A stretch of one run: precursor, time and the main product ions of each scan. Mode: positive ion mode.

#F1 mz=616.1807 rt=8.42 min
MZ           Abund
616.1752     1.00
602.1532     0.13
558.1676     0.20
557.1627     0.54
508.5487     0.15
337.1020     0.29
316.9565     0.14
301.3093     0.13
197.9675     0.15
180.9895     0.14

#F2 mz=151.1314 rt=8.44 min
MZ           Abund
151.1300     0.17
136.1067     0.20
135.1038     1.00
134.0953     0.40
121.0867     0.06
120.0793     0.11

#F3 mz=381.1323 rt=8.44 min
MZ           Abund
381.1302     1.00
372.0207     0.12
371.3953     0.15
320.9157     0.14
313.1959     0.12
299.1899     0.16
274.0725     0.14
164.9233     0.12
149.0541     0.14
146.8633     0.19

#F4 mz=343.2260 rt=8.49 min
MZ           Abund
343.2232     1.00
341.2107     0.43
341.1327     0.14
292.8778     0.11
291.0140     0.11
283.2647     0.11
282.0535     0.12
172.0164     0.12
163.0806     0.15
112.9176     0.11

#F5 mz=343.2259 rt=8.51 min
MZ           Abund
343.2245     1.00
341.2081     0.35
328.1362     0.11
324.1861     0.09
323.2480     0.09
234.9014     0.08
184.9386     0.10
179.1255     0.09
164.0784     0.08
163.0781     0.09

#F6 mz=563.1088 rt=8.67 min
MZ           Abund
563.1085     1.00
519.5043     0.15
495.9404     0.16
467.4213     0.13
464.9119     0.16
431.4766     0.14
420.9421     0.15
407.8526     0.17
364.8469     0.15
340.3283     0.14

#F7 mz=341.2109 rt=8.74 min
MZ           Abund
341.2066     1.00
339.2387     0.13
327.1457     0.14
323.2159     0.15
303.2229     0.22
295.9581     0.14
259.9532     0.15
256.1233     0.14
214.8889     0.14
141.9938     0.13

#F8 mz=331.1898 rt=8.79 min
MZ           Abund
331.1882     1.00
329.2072     0.11
313.1765     0.07
306.9667     0.08
276.1482     0.07
272.9270     0.09
205.9343     0.07
196.9440     0.07
155.0888     0.07
140.9192     0.08

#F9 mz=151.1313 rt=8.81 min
MZ           Abund
151.1304     0.18
148.1118     0.03
136.1075     0.14
135.1040     1.00
134.0965     0.51
132.0040     0.04
121.0819     0.03
120.0798     0.15

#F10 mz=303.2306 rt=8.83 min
MZ           Abund
287.2379     0.69
278.2164     0.85
266.9109     0.82
261.9304     0.74
212.2408     1.00
211.9669     0.77
197.0977     0.74
175.1446     0.68
159.1141     0.94
133.0676     0.71

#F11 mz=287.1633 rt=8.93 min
MZ           Abund
287.1619     1.00
285.2063     0.11
278.1133     0.14
271.1970     0.12
237.9309     0.15
230.9831     0.13
221.1538     0.12
185.0957     0.28
158.0472     0.13
135.1156     0.13

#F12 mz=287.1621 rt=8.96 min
MZ           Abund
287.1627     1.00
285.2734     0.17
284.9590     0.17
269.1880     0.36
242.9829     0.16
240.0960     0.17
220.9350     0.26
198.9180     0.17
181.9183     0.17
152.0652     0.16

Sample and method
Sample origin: Veillonella sp. 6127
Acquired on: maXis
Sample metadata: material: biofilm extract
Project: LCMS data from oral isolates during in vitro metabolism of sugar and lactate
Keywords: oral bacteria
